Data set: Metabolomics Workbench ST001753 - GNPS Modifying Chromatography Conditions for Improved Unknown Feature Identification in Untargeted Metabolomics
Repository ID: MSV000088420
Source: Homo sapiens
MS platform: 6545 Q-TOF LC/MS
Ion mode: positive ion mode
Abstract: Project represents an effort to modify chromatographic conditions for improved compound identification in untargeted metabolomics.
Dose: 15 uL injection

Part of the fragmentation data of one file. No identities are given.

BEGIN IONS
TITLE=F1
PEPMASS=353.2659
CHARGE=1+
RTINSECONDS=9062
57.032 17
90.977 15
97.104 15
99.987 10
139.075 14
182.950 21
203.049 10
211.005 27
274.892 14
353.264 100
END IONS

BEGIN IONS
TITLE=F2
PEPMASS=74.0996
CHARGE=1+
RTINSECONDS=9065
44.050 28
45.058 8
46.065 100
74.097 21
END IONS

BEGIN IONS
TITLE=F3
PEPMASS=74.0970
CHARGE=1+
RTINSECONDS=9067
44.050 46
46.065 100
74.096 24
END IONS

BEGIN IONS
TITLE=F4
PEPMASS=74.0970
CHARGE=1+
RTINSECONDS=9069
44.050 32
45.058 5
46.065 100
74.097 15
END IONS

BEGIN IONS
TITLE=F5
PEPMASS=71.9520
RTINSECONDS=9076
42.035 12
43.953 5
44.050 11
55.956 1
57.058 4
71.952 100
END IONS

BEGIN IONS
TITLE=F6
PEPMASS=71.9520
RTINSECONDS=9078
40.373 7
43.017 3
43.056 7
44.050 13
45.053 8
55.054 5
55.935 10
55.957 16
56.050 4
71.952 100
END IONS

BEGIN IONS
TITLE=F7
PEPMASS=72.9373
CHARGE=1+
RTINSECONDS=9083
45.034 13
46.065 4
55.935 75
72.937 100
END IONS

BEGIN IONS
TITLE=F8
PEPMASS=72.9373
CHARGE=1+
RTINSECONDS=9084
43.018 8
45.034 32
55.935 100
56.050 6
72.937 100
END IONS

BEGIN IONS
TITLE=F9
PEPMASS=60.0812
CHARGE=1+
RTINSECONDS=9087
43.018 9
44.050 100
45.058 39
60.081 21
END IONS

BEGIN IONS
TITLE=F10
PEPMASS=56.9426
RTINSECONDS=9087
41.039 8
56.943 100
END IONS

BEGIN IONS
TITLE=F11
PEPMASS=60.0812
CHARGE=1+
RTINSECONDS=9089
43.018 15
44.050 100
45.058 64
60.080 18
END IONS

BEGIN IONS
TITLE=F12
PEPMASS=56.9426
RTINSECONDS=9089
41.027 7
42.029 6
55.055 10
56.942 100
END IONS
